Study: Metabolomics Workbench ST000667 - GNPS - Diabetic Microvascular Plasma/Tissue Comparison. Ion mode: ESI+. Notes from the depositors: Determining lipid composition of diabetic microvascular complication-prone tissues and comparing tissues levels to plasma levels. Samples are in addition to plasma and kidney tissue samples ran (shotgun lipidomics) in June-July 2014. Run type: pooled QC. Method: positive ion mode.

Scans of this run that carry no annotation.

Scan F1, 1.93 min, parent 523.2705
OTHER PEAKS (below 15%) | 59.9239, 104.1099, 124.9981, 184.0736, 359.1788, 403.1967
MAIN PEAKS (above 15% of base peak) | 59.0627, 523.2700

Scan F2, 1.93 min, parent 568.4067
OTHER PEAKS (below 15%) | 104.1071, 184.0730, 492.3435, 568.4059
MAIN PEAKS (above 15% of base peak) | 510.3542

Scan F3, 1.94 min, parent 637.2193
OTHER PEAKS (below 15%) | 59.0633, 59.0697
MAIN PEAKS (above 15% of base peak) | 637.2164

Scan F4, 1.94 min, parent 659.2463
OTHER PEAKS (below 15%) | 415.2521, 641.4766, 642.4830
MAIN PEAKS (above 15% of base peak) | 89.0599, 133.0851, 177.1113, 195.0360, 459.2818, 460.2856, 659.2421

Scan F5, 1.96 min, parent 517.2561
OTHER PEAKS (below 15%) | 59.0644, 104.1045, 105.0686, 131.0043, 133.0642, 457.2476
MAIN PEAKS (above 15% of base peak) | 119.0869, 457.2951, 458.2931, 517.2595

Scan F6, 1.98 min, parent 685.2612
OTHER PEAKS (below 15%) | 104.1117, 116.9675, 134.9801, 228.9930, 229.0101, 297.2391
MAIN PEAKS (above 15% of base peak) | 195.0361, 685.2675

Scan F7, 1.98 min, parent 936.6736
OTHER PEAKS (below 15%) | 133.0879, 177.1209, 265.1618, 511.3632, 532.3368, 679.4202, 723.4307, 876.4879, 919.6499
MAIN PEAKS (above 15% of base peak) | 936.6818

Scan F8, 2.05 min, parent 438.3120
OTHER PEAKS (below 15%) | 89.0608, 133.0858, 155.0098, 239.1491, 364.2603, 395.2541, 421.3497
MAIN PEAKS (above 15% of base peak) | 266.2828, 284.2939, 420.2854

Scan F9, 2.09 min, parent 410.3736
OTHER PEAKS (below 15%) | 149.0231, 167.0328, 261.1472, 352.3186, 375.2545, 393.2278, 393.3217, 393.3783
MAIN PEAKS (above 15% of base peak) | 59.0628, 410.3716

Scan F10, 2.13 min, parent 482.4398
OTHER PEAKS (below 15%) | 195.1220, 221.1375, 239.1479, 265.1637, 480.8604
MAIN PEAKS (above 15% of base peak) | 89.0608, 133.0859, 177.1114, 283.1750, 465.3782

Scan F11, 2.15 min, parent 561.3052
OTHER PEAKS (below 15%) | 59.0620, 312.0211, 321.0242, 377.0916, 441.2150, 459.1932, 500.1911, 501.2222, 502.2559
MAIN PEAKS (above 15% of base peak) | 561.3052

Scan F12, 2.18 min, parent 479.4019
OTHER PEAKS (below 15%) | 116.9644, 292.3004
MAIN PEAKS (above 15% of base peak) | 59.0625, 479.4055

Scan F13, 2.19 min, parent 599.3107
OTHER PEAKS (below 15%) | 69.0462, 219.1731, 263.1304, 307.1144, 397.2031, 582.2577
MAIN PEAKS (above 15% of base peak) | 119.0845, 531.2725, 538.1751, 599.3094

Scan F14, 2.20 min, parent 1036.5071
OTHER PEAKS (below 15%) | 119.0848, 263.1282, 307.1168, 397.2000, 411.1797, 489.2157, 547.2698
MAIN PEAKS (above 15% of base peak) | 531.2726, 548.2979, 1036.5046

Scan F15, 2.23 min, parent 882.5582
OTHER PEAKS (below 15%) | 133.0879, 397.2036, 531.2733, 532.2742, 533.2777, 550.3092, 882.5644
MAIN PEAKS (above 15% of base peak) | 195.1219, 377.3244, 394.3502

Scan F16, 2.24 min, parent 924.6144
OTHER PEAKS (below 15%) | 376.1285, 377.1666, 411.0449, 531.2673, 548.2889, 802.4594, 924.6193
MAIN PEAKS (above 15% of base peak) | 195.1210, 377.3240, 394.3518

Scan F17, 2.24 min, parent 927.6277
OTHER PEAKS (below 15%) | 239.1470, 292.3004, 394.3563, 395.3541, 396.3568, 446.3006
MAIN PEAKS (above 15% of base peak) | 438.3747, 439.3802, 464.3141, 927.6155

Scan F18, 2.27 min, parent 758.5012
OTHER PEAKS (below 15%) | 441.9871, 503.1195, 520.2726, 531.2772, 661.4810, 698.2315
MAIN PEAKS (above 15% of base peak) | 441.2064, 459.2181, 502.2588, 758.4932

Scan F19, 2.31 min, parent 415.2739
OTHER PEAKS (below 15%) | 119.0853, 294.2511, 296.1930, 331.2180, 373.2226, 373.2432, 415.2787
MAIN PEAKS (above 15% of base peak) | 295.1942, 313.2045, 355.2139

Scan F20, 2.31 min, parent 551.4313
OTHER PEAKS (below 15%) | 120.0886, 237.1641, 357.2867, 400.2047, 534.3212
MAIN PEAKS (above 15% of base peak) | 119.0868, 295.1940, 313.2065, 534.2867, 551.4329

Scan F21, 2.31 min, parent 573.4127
OTHER PEAKS (below 15%) | 256.9591, 411.1682, 453.1368, 453.2184, 514.2740
MAIN PEAKS (above 15% of base peak) | 195.0406, 453.1812, 471.1916, 513.2115, 573.4129

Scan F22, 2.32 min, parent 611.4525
OTHER PEAKS (below 15%) | 331.2186, 355.2197, 373.2299, 491.2222, 551.2421
MAIN PEAKS (above 15% of base peak) | 295.1950, 313.2049, 551.4346, 569.4476, 611.4576

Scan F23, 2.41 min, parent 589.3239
OTHER PEAKS (below 15%) | 201.0439, 395.0703, 531.2755, 587.4304
MAIN PEAKS (above 15% of base peak) | 59.0630, 589.3254

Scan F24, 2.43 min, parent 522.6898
MAIN PEAKS (above 15% of base peak) | 184.0722, 195.0386, 311.2938, 322.2058, 328.3260, 341.3046, 459.2120, 477.2300, 505.2398, 505.3906

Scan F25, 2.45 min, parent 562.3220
OTHER PEAKS (below 15%) | 104.1055, 307.2594, 323.2216, 447.2177, 502.1104, 502.2559, 506.2813, 545.2955
MAIN PEAKS (above 15% of base peak) | 503.2457, 562.3213

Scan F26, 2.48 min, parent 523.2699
OTHER PEAKS (below 15%) | 195.0311, 220.1266, 235.1486, 331.1436, 358.9502, 421.2147, 463.2272
MAIN PEAKS (above 15% of base peak) | 59.0628, 403.2145, 523.2711

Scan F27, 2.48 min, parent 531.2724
OTHER PEAKS (below 15%) | 133.0645, 235.1468, 237.1636, 243.0985, 263.1315, 307.1174, 397.2021, 411.1795
MAIN PEAKS (above 15% of base peak) | 119.0859, 531.2700

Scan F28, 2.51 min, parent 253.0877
OTHER PEAKS (below 15%) | 88.9365, 114.9527, 134.9781, 152.9882, 253.0876
MAIN PEAKS (above 15% of base peak) | 59.0633, 116.9682, 195.0356

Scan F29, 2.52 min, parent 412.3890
OTHER PEAKS (below 15%) | 149.0210, 232.9875, 293.0096, 356.2138, 395.1977
MAIN PEAKS (above 15% of base peak) | 59.0631, 217.0172, 218.0215, 376.3173, 412.3880

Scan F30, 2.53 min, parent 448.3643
OTHER PEAKS (below 15%) | 116.9644, 117.9726, 196.0392, 253.0916, 254.0922, 388.2351, 390.0630
MAIN PEAKS (above 15% of base peak) | 59.0625, 195.0352, 448.3651

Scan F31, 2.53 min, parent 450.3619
OTHER PEAKS (below 15%) | 59.0630, 116.9674, 134.9802, 321.0406, 351.2978, 377.0870, 433.2876
MAIN PEAKS (above 15% of base peak) | 195.0357, 433.1509, 450.3628

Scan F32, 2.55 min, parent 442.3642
OTHER PEAKS (below 15%) | 59.0625, 123.1235, 321.1967, 339.2181, 381.2321
MAIN PEAKS (above 15% of base peak) | 321.2133, 322.2105, 340.2205, 382.2363, 442.3703

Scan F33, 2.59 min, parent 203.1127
OTHER PEAKS (below 15%) | 83.0075, 185.0898
MAIN PEAKS (above 15% of base peak) | 82.9991, 101.0075, 119.0196, 126.0770, 143.0218, 143.0496, 173.1056, 203.1106

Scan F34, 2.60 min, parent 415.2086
OTHER PEAKS (below 15%) | 117.0671, 163.0093, 196.9158, 281.1394, 295.1879, 397.2789
MAIN PEAKS (above 15% of base peak) | 119.0841, 415.2068

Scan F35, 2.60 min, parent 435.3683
OTHER PEAKS (below 15%) | 89.0581
MAIN PEAKS (above 15% of base peak) | 133.0845, 239.1481, 314.9830, 374.9337, 375.2425, 435.3657

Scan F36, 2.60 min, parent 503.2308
OTHER PEAKS (below 15%) | 117.0091, 175.0178, 241.0585, 433.1404
MAIN PEAKS (above 15% of base peak) | 147.0193, 321.0286, 377.0874, 433.1592, 503.2286

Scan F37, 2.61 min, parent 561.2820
OTHER PEAKS (below 15%) | 59.0635
MAIN PEAKS (above 15% of base peak) | 561.2840

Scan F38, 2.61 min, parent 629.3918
OTHER PEAKS (below 15%) | 116.9642, 116.9778, 416.2574, 509.1893, 509.2339, 611.3645
MAIN PEAKS (above 15% of base peak) | 195.0355, 545.3309, 629.3900

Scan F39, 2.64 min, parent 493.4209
OTHER PEAKS (below 15%) | 251.0452, 308.1188, 313.2090, 364.1747, 420.2268, 420.2505
MAIN PEAKS (above 15% of base peak) | 59.0629, 363.1765, 476.3074, 493.4176

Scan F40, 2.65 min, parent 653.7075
OTHER PEAKS (below 15%) | 337.0218, 393.0843, 469.1299, 525.1727, 635.2587, 636.2830, 636.3064, 638.3032
MAIN PEAKS (above 15% of base peak) | 581.2401, 637.3018

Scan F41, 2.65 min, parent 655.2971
OTHER PEAKS (below 15%) | 337.0232, 393.0862, 394.0887, 525.1786, 526.1823, 639.3111
MAIN PEAKS (above 15% of base peak) | 581.2409, 582.2437, 637.3027, 638.3052

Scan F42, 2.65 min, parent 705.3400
OTHER PEAKS (below 15%) | 637.3092, 645.3210
MAIN PEAKS (above 15% of base peak) | 69.0461, 337.0200, 525.1868, 526.1812, 581.2526, 582.2455, 638.3051, 705.3390

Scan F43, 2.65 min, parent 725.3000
OTHER PEAKS (below 15%) | 582.2490, 656.7734, 665.3442
MAIN PEAKS (above 15% of base peak) | 195.0347, 581.2347, 637.3022, 638.3097, 686.7949, 695.2971, 725.2963

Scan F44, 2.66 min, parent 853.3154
OTHER PEAKS (below 15%) | 637.2957, 735.2462, 793.2256, 793.3063, 795.2752, 809.1818
MAIN PEAKS (above 15% of base peak) | 217.0165, 659.2808, 735.2732, 853.3112

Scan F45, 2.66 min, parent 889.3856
OTHER PEAKS (below 15%) | 59.0635, 116.9692, 659.2999, 695.3317, 831.3426
MAIN PEAKS (above 15% of base peak) | 195.0341, 253.0882, 695.3583, 889.3834

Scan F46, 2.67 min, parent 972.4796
OTHER PEAKS (below 15%) | 525.1765
MAIN PEAKS (above 15% of base peak) | 581.2413, 637.3028, 654.3300, 972.4797

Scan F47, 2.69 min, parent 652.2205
OTHER PEAKS (below 15%) | 525.1740, 579.2217, 637.2792, 643.3091, 644.2974
MAIN PEAKS (above 15% of base peak) | 635.2872

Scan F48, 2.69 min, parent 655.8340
OTHER PEAKS (below 15%) | 337.0221, 393.0854, 394.0881, 525.1785, 581.2408, 637.3012, 639.3098
MAIN PEAKS (above 15% of base peak) | 526.1818, 582.2440, 638.3056

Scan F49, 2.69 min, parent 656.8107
OTHER PEAKS (below 15%) | 525.1750, 526.1816, 527.1826, 581.2384, 582.2429, 638.3077, 656.8065
MAIN PEAKS (above 15% of base peak) | 583.2468, 637.3018, 639.3085

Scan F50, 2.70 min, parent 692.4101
OTHER PEAKS (below 15%) | 279.1317, 295.1130, 541.3155, 545.2415, 601.3185, 660.2885
MAIN PEAKS (above 15% of base peak) | 119.0868, 563.2623, 675.3885, 692.4192

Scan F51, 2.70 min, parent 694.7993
OTHER PEAKS (below 15%) | 59.0653, 525.1736
MAIN PEAKS (above 15% of base peak) | 579.5331, 581.2391, 637.3060, 656.2690, 665.2821, 677.3931, 686.2962, 694.8038

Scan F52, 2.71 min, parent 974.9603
OTHER PEAKS (below 15%) | 582.2401, 639.3079, 640.3124, 655.3273
MAIN PEAKS (above 15% of base peak) | 581.2413, 637.3028, 638.3019, 654.3293, 659.2848, 974.9543

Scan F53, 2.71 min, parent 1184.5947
OTHER PEAKS (below 15%) | 119.0855, 263.1240, 307.1160, 397.1998, 411.1779, 548.2952, 637.3034, 654.3291
MAIN PEAKS (above 15% of base peak) | 531.2717, 1184.5927

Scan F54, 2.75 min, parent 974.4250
OTHER PEAKS (below 15%) | 583.2480, 656.3354
MAIN PEAKS (above 15% of base peak) | 581.2403, 582.2432, 637.3031, 638.3065, 639.3082, 640.3116, 654.3295, 655.3325

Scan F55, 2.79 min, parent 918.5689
OTHER PEAKS (below 15%) | 282.2764, 388.4008, 531.2856, 628.9928, 630.0080, 858.4341, 901.3652
MAIN PEAKS (above 15% of base peak) | 581.2417, 637.3043, 918.5747

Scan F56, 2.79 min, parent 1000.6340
OTHER PEAKS (below 15%) | 470.4179, 940.3380, 940.4765
MAIN PEAKS (above 15% of base peak) | 151.0959, 347.3141, 364.3418, 637.3047, 1000.6351

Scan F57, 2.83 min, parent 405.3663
OTHER PEAKS (below 15%) | 195.0349, 238.9172, 256.9275, 282.9044, 282.9630, 319.2864, 387.2353, 388.1891
MAIN PEAKS (above 15% of base peak) | 59.0629, 405.3682

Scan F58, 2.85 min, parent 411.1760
OTHER PEAKS (below 15%) | 135.1330, 231.0781, 244.9186, 293.0064, 351.0501, 351.0718, 393.3929
MAIN PEAKS (above 15% of base peak) | 133.0644, 217.0158, 411.1768

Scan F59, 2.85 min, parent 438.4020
OTHER PEAKS (below 15%) | 57.0734, 256.9613
MAIN PEAKS (above 15% of base peak) | 59.0639, 89.0593, 133.0853, 239.1455, 380.2541, 421.3426, 421.3680, 438.4064

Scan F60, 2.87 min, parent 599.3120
OTHER PEAKS (below 15%) | 133.0650, 195.0310, 263.1290, 397.2026, 433.1085, 543.0761
MAIN PEAKS (above 15% of base peak) | 69.0468, 119.0845, 531.2719, 599.3120

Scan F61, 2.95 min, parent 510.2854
OTHER PEAKS (below 15%) | 133.0829, 167.9817, 184.0693, 185.9861, 283.1635, 283.1768, 493.4125, 508.6740
MAIN PEAKS (above 15% of base peak) | 449.2390, 510.2897

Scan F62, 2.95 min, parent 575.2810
OTHER PEAKS (below 15%) | 279.1174, 321.0297, 377.0769, 514.9489, 515.2202, 519.1124
MAIN PEAKS (above 15% of base peak) | 223.0509, 335.1846, 377.0992, 433.1544

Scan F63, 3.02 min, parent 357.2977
MAIN PEAKS (above 15% of base peak) | 59.0619, 195.0394, 217.0212, 256.9627, 273.9717, 294.9385, 339.2750, 340.2617, 340.3478, 357.2966

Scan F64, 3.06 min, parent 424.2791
OTHER PEAKS (below 15%) | 89.0609, 89.0781, 149.0215, 239.1577, 279.1528, 302.0180
MAIN PEAKS (above 15% of base peak) | 237.1447, 239.1494, 266.1566, 424.2741

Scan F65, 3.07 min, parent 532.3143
OTHER PEAKS (below 15%) | 134.0682, 263.1279, 264.1287, 307.1167, 397.2000, 412.1820
MAIN PEAKS (above 15% of base peak) | 119.0857, 120.0887, 133.0642, 398.2029

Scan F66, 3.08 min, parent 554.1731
OTHER PEAKS (below 15%) | 207.0316, 266.9989, 299.0615, 419.1792, 537.1556, 554.1669
MAIN PEAKS (above 15% of base peak) | 223.0631, 281.0515, 355.0689, 371.1002

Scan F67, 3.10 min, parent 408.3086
OTHER PEAKS (below 15%) | 81.0208, 192.1389, 206.1535, 391.3362
MAIN PEAKS (above 15% of base peak) | 221.1740, 250.1768, 266.1714, 362.2960, 406.2940, 408.3039

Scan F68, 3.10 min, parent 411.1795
OTHER PEAKS (below 15%) | 149.0260, 150.0266, 195.0371, 232.9852, 332.9500, 393.3869, 411.1827
MAIN PEAKS (above 15% of base peak) | 133.0646, 217.0186, 322.3100

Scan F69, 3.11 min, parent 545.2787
OTHER PEAKS (below 15%) | 144.9444, 165.0313, 361.0923, 379.1093, 396.9381, 433.7787
MAIN PEAKS (above 15% of base peak) | 183.0419, 229.0002, 435.1678, 545.2785

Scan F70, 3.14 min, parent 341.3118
OTHER PEAKS (below 15%) | 152.0591, 160.9980, 215.0187, 228.0915, 229.0358, 259.0696, 281.0361, 323.2190
MAIN PEAKS (above 15% of base peak) | 59.0625, 341.3083

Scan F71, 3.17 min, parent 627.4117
OTHER PEAKS (below 15%) | 238.9999, 433.2920, 507.2157, 521.2013, 567.2309, 569.1653, 610.3948
MAIN PEAKS (above 15% of base peak) | 219.1746, 523.1832, 627.4206

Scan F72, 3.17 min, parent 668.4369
OTHER PEAKS (below 15%) | 59.0636, 195.0361, 217.0192, 323.2208, 324.2346, 342.2339, 608.2553, 608.5024, 651.3228
MAIN PEAKS (above 15% of base peak) | 668.4340

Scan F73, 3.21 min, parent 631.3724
OTHER PEAKS (below 15%) | 59.0640, 116.9741, 253.0938, 437.1855, 437.2084
MAIN PEAKS (above 15% of base peak) | 631.3737

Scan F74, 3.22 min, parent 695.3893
OTHER PEAKS (below 15%) | 59.0624, 217.0189, 329.2399, 350.3094, 411.0475, 580.5328, 635.4899, 693.1392
MAIN PEAKS (above 15% of base peak) | 351.3076

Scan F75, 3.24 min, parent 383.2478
OTHER PEAKS (below 15%) | 98.9744, 325.2845, 359.2450
MAIN PEAKS (above 15% of base peak) | 323.2241, 341.2358, 383.2493

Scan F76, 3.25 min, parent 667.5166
OTHER PEAKS (below 15%) | 219.1756, 309.2077, 327.2155, 383.2491, 625.5049, 625.5225
MAIN PEAKS (above 15% of base peak) | 323.2250, 341.2346, 607.4929, 667.5159

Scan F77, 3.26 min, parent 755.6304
OTHER PEAKS (below 15%) | 59.0625, 217.0163, 309.2031, 329.2343, 411.0418, 411.2459, 429.0466, 695.5145, 738.3968
MAIN PEAKS (above 15% of base peak) | 755.6277

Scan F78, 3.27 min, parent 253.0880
OTHER PEAKS (below 15%) | 88.9377, 92.9314, 114.9525, 134.9781, 152.9898, 253.0875
MAIN PEAKS (above 15% of base peak) | 59.0631, 116.9683, 195.0360

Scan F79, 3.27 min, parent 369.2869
OTHER PEAKS (below 15%) | 149.0182, 324.3274, 327.0746, 335.2873
MAIN PEAKS (above 15% of base peak) | 369.2871

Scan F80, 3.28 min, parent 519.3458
OTHER PEAKS (below 15%) | 116.9664, 134.9781, 513.3624
MAIN PEAKS (above 15% of base peak) | 177.0283, 195.0350, 235.0770, 338.1978, 461.2921, 461.3102, 519.3481

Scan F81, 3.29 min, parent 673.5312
OTHER PEAKS (below 15%) | 315.2330, 328.1833, 366.1432, 389.2654, 613.5102, 631.5114, 656.2608
MAIN PEAKS (above 15% of base peak) | 329.2428, 367.2834, 673.5334

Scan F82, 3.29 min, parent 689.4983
OTHER PEAKS (below 15%) | 177.0916, 217.0214, 345.2123, 405.2462, 423.2413, 615.4538, 647.4806
MAIN PEAKS (above 15% of base peak) | 405.2203, 629.4771, 689.5007

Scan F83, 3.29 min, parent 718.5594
OTHER PEAKS (below 15%) | 239.0014, 372.2895, 434.0312, 658.2979, 658.5278, 658.5640, 660.2783, 660.2999, 701.4243
MAIN PEAKS (above 15% of base peak) | 718.5533

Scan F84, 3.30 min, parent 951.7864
OTHER PEAKS (below 15%) | 309.2054, 323.2259, 327.2220, 341.2347, 383.2461, 607.4899, 607.5135, 891.7683
MAIN PEAKS (above 15% of base peak) | 667.5146, 951.7847

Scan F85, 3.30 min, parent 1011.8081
OTHER PEAKS (below 15%) | 323.2382, 653.5031, 685.5175, 727.4799, 727.5396, 951.7050, 951.7444
MAIN PEAKS (above 15% of base peak) | 667.5136, 951.7855, 1011.8077

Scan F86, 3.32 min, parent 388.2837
OTHER PEAKS (below 15%) | 89.0577, 101.0580, 133.0860
MAIN PEAKS (above 15% of base peak) | 121.0641, 129.0543, 165.0868, 259.1323, 371.2239, 371.3156, 388.2871

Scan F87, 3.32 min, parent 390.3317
OTHER PEAKS (below 15%) | 117.9712, 134.9762, 152.9895, 355.2759
MAIN PEAKS (above 15% of base peak) | 116.9688, 195.0362, 196.0388, 330.2439, 372.0544, 390.3319

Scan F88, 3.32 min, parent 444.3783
OTHER PEAKS (below 15%) | 310.2110, 323.2214, 341.2405, 342.2365, 384.2460, 384.2648, 427.3106
MAIN PEAKS (above 15% of base peak) | 59.0628, 324.2298, 444.3763

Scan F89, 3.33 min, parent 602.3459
OTHER PEAKS (below 15%) | 219.1771, 220.1640, 221.1742, 250.1761, 362.3023, 384.1851, 542.2320
MAIN PEAKS (above 15% of base peak) | 217.0162, 408.3104, 602.3550

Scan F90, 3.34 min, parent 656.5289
OTHER PEAKS (below 15%) | 354.1925, 582.2720, 583.2607, 583.3036, 591.3755, 639.3763
MAIN PEAKS (above 15% of base peak) | 527.1976, 639.3202, 639.4974, 656.5284

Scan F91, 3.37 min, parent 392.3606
OTHER PEAKS (below 15%) | 113.0581, 205.1946, 234.1975, 271.9348, 271.9474, 289.9597
MAIN PEAKS (above 15% of base peak) | 59.0626, 149.0228, 150.0276, 392.3583

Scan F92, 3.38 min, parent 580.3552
OTHER PEAKS (below 15%) | 116.9663, 116.9765, 184.0725, 219.1668, 520.1357
MAIN PEAKS (above 15% of base peak) | 195.0352

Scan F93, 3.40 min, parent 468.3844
OTHER PEAKS (below 15%) | 215.9123, 239.1462
MAIN PEAKS (above 15% of base peak) | 89.0633, 133.0859, 283.1742, 349.2400, 451.3581, 468.3775

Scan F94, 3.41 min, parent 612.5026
OTHER PEAKS (below 15%) | 89.0626, 221.1335, 281.0457, 356.0831, 357.0772, 487.0600, 552.1973, 595.4530
MAIN PEAKS (above 15% of base peak) | 595.4780, 612.4991

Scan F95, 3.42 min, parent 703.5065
OTHER PEAKS (below 15%) | 641.1595, 641.2471, 643.3508, 661.3037, 701.2344
MAIN PEAKS (above 15% of base peak) | 643.3116, 661.3246, 662.2985, 694.9944, 703.5047

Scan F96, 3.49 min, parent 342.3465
OTHER PEAKS (below 15%) | 76.0749, 99.0215, 109.1036, 198.9901, 283.2681, 295.1116, 324.3211, 325.3052
MAIN PEAKS (above 15% of base peak) | 59.0624, 284.2944

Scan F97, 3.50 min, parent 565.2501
OTHER PEAKS (below 15%) | 116.9668, 279.1120, 310.9941, 453.1181, 509.1808, 509.1991
MAIN PEAKS (above 15% of base peak) | 195.0348, 329.0031, 371.0538, 565.2465

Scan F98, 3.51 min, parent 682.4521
OTHER PEAKS (below 15%) | 411.1765, 531.2948
MAIN PEAKS (above 15% of base peak) | 59.0633, 119.0863, 307.1227, 531.2741, 665.3231, 665.3431, 665.3630, 682.4531

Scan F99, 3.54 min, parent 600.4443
OTHER PEAKS (below 15%) | 119.0853, 133.0644, 415.2477, 415.2621, 425.3439, 541.3078, 565.4056, 583.4457
MAIN PEAKS (above 15% of base peak) | 177.0914, 600.4446

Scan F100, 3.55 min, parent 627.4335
OTHER PEAKS (below 15%) | 59.0630, 237.0817, 505.1803, 568.3441, 594.2316
MAIN PEAKS (above 15% of base peak) | 627.4409

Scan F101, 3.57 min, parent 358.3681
OTHER PEAKS (below 15%) | 196.9156, 229.0425, 247.0551, 256.9639, 274.9718, 281.2491, 340.3560, 341.3103
MAIN PEAKS (above 15% of base peak) | 341.0913, 358.3659

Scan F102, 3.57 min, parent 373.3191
MAIN PEAKS (above 15% of base peak) | 59.0628, 129.0543, 159.1129, 195.0569, 242.1817, 260.1915, 271.9382, 294.8776, 312.2943, 356.1142

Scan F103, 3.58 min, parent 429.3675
OTHER PEAKS (below 15%) | 116.9680, 195.0359, 221.0301, 278.9096, 306.9737, 322.9674, 412.2415
MAIN PEAKS (above 15% of base peak) | 59.0631, 371.0527, 429.3625

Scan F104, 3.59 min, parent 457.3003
MAIN PEAKS (above 15% of base peak) | 59.0629, 256.9640, 314.9861, 341.2328, 354.9817, 355.2578, 396.8954, 396.9858, 397.2571, 457.2945

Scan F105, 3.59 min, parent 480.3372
OTHER PEAKS (below 15%) | 258.1274, 280.1927, 281.0594, 281.2037, 297.0763, 329.2033, 371.1052, 451.2935
MAIN PEAKS (above 15% of base peak) | 463.3935, 480.3354

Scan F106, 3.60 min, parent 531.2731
OTHER PEAKS (below 15%) | 133.0633, 135.0792, 157.1021, 243.0976, 307.1131, 390.9687, 397.2007, 411.1790
MAIN PEAKS (above 15% of base peak) | 119.0858, 531.2720

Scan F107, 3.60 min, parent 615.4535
OTHER PEAKS (below 15%) | 89.0589, 195.0392, 606.9271
MAIN PEAKS (above 15% of base peak) | 421.2324, 615.4527

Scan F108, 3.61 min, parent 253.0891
OTHER PEAKS (below 15%) | 88.9363, 114.9520, 134.9772, 152.9886, 253.0894
MAIN PEAKS (above 15% of base peak) | 59.0629, 116.9678, 195.0352

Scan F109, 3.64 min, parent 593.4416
OTHER PEAKS (below 15%) | 59.0623, 89.0612, 133.0880, 195.0355, 458.7864, 472.9793, 535.3578
MAIN PEAKS (above 15% of base peak) | 576.3506, 584.9229, 593.4365

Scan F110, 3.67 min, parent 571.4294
OTHER PEAKS (below 15%) | 89.0600, 133.0855, 177.1083, 195.0383, 199.1234, 221.1383, 371.2318, 554.3466
MAIN PEAKS (above 15% of base peak) | 562.9148, 571.4283

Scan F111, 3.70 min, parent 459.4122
OTHER PEAKS (below 15%) | 59.0718, 213.1795, 323.2418, 324.2391, 336.9672, 371.1818
MAIN PEAKS (above 15% of base peak) | 59.0622, 325.2337, 396.9840, 459.4131

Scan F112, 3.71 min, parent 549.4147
OTHER PEAKS (below 15%) | 119.0858, 128.9549, 133.0873, 353.2153, 398.2021, 406.2546, 414.7604
MAIN PEAKS (above 15% of base peak) | 532.2720, 540.8980, 549.4160

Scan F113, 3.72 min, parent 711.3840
OTHER PEAKS (below 15%) | 219.1745, 369.1815, 447.1679, 543.2188, 607.2672, 621.2865, 651.1440, 653.3318
MAIN PEAKS (above 15% of base peak) | 59.0631, 711.3857

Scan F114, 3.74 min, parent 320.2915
OTHER PEAKS (below 15%) | 87.0452, 158.9950, 159.0025, 218.0264, 219.0100
MAIN PEAKS (above 15% of base peak) | 98.9753, 320.2924

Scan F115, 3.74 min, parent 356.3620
OTHER PEAKS (below 15%) | 60.9740, 227.1245, 253.1430, 298.3079, 298.3206, 338.3803, 339.2791, 339.3304
MAIN PEAKS (above 15% of base peak) | 59.0627, 356.3622

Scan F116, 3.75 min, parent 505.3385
OTHER PEAKS (below 15%) | 89.0602, 133.0663, 133.0874, 177.1147, 353.2259, 445.2204, 447.3059, 496.8734
MAIN PEAKS (above 15% of base peak) | 59.0628, 505.3410

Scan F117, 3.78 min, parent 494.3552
OTHER PEAKS (below 15%) | 74.9985, 142.0271, 309.1116, 340.3846, 420.3218, 434.2927
MAIN PEAKS (above 15% of base peak) | 322.3472, 340.3605, 476.3571, 494.3578

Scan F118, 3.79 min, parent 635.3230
OTHER PEAKS (below 15%) | 219.1760, 223.0505, 279.1184, 305.0389, 335.1743, 361.1033, 467.1341
MAIN PEAKS (above 15% of base peak) | 523.2007, 579.2590, 635.3232
